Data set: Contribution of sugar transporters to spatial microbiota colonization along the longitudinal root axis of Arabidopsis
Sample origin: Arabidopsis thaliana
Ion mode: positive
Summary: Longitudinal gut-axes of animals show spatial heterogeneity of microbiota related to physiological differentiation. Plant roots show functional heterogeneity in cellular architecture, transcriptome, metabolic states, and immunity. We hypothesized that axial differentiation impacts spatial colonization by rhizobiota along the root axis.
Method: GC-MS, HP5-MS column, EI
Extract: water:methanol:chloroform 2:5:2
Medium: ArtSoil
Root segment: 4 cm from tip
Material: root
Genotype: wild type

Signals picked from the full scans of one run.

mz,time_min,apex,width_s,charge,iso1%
327.302,23.74,2.5e3,2,-,-
149.131,23.74,2.3e4,2,1,14
217.193,23.74,1.9e4,2,1,17
71.085,23.74,1.8e4,2,1,8
77.036,23.74,1.5e4,4,-,-
177.162,23.74,1.3e4,2,1,17
189.162,23.74,1.3e4,2,1,22
111.116,23.74,1.2e4,2,1,12
199.147,23.74,1.1e4,2,-,-
355.332,23.74,1.1e4,2,-,-
134.106,23.74,1.1e4,2,-,-
185.131,23.74,1.0e4,2,-,-
329.317,23.74,9.9e3,2,1,29
259.240,23.74,9.5e3,2,1,24
122.106,23.74,9.3e3,2,-,-
368.340,23.74,8.5e3,2,1,28
187.146,23.74,7.8e3,2,-,-
214.168,23.74,7.6e3,2,-,-
303.301,23.74,7.3e3,2,1,28
115.055,23.74,6.9e3,2,-,-
191.177,23.74,6.8e3,2,1,20
228.185,23.74,6.8e3,2,-,-
92.060,23.74,6.5e3,2,-,-
200.153,23.74,6.3e3,2,-,-
125.131,23.74,5.9e3,2,1,14
283.238,23.74,5.8e3,2,-,-
136.121,23.74,5.4e3,2,-,-
395.364,23.74,5.3e3,2,-,-
288.277,23.74,5.3e3,2,-,-
234.231,23.74,4.6e3,2,-,-
233.224,23.74,4.3e3,2,-,-
172.122,23.74,4.3e3,2,-,-
253.192,23.74,4.1e3,2,-,-
181.102,23.74,4.0e3,2,-,-
353.318,23.74,3.6e3,2,-,-
176.151,23.74,3.6e3,2,-,-
370.355,23.74,3.4e3,2,-,-
196.125,23.74,3.3e3,2,-,-
182.110,23.74,3.2e3,2,-,-
141.070,23.74,3.1e3,2,-,-
99.116,23.74,3.0e3,2,-,-
257.221,23.74,3.0e3,2,-,-
339.302,23.74,3.0e3,2,-,-
195.116,23.74,2.9e3,2,-,-
254.199,23.74,2.8e3,2,-,-
406.080,23.74,2.6e3,22,-,-
342.323,23.74,2.5e3,2,-,-
197.129,23.75,5.3e3,2,-,-
61.011,23.75,4.9e3,2,-,-
345.257,23.75,4.2e3,2,1,37
142.077,23.75,3.8e3,2,-,-
193.192,23.75,2.6e3,2,-,-
154.076,23.75,2.4e3,96,-,-
192.992,23.75,4.6e3,3,-,-
207.208,23.75,3.4e3,2,-,-
329.027,23.75,2.6e3,2,-,-
403.040,23.75,3.0e3,17,-,-
328.027,23.76,3.3e3,3,-,-
197.076,23.76,3.4e3,122,-,-
217.089,23.77,5.2e3,1,-,-
255.015,23.77,3.5e3,10,1,29
217.092,23.80,5.3e3,6,-,-
192.993,23.82,4.7e3,6,-,-
215.178,23.83,3.7e3,3,-,-
488.441,23.83,2.5e3,2,1,40
118.998,23.84,2.9e3,6,-,-
269.042,23.86,2.7e3,1,-,-
192.994,23.86,4.4e3,9,-,-
329.031,23.88,3.3e3,22,-,-
327.025,23.89,9.1e3,39,-,-
328.028,23.91,3.2e3,10,-,-
269.038,23.92,2.6e3,9,-,-
218.201,23.93,3.1e3,2,-,-
162.969,23.93,2.5e3,88,-,-
343.032,23.93,3.6e3,5,-,-
118.998,23.93,2.9e3,16,-,-
195.051,23.94,2.6e3,13,-,-
192.992,23.95,4.3e3,2,-,-
328.025,23.96,3.1e3,1,-,-
217.090,23.98,4.8e3,4,-,-
217.087,24.01,4.2e3,4,-,-
328.032,24.01,3.1e3,5,-,-
343.031,24.03,3.8e3,16,-,-
207.158,24.03,2.9e3,5,-,-
269.038,24.04,2.4e3,3,-,-
328.026,24.05,3.2e3,3,-,-
269.040,24.08,2.8e3,9,-,-
406.080,24.09,2.6e3,20,-,-
328.029,24.11,3.1e3,4,-,-
217.087,24.12,4.1e3,2,-,-
343.035,24.14,3.3e3,2,-,-
328.024,24.17,2.6e3,2,-,-
192.996,24.19,3.9e3,8,-,-
255.016,24.20,3.6e3,24,-,-
406.080,24.21,2.5e3,15,-,-
484.407,24.23,4.9e3,3,1,41
328.029,24.23,3.0e3,7,-,-
343.032,24.24,3.5e3,12,-,-
217.091,24.26,4.6e3,5,-,-
403.040,24.27,2.9e3,24,-,-
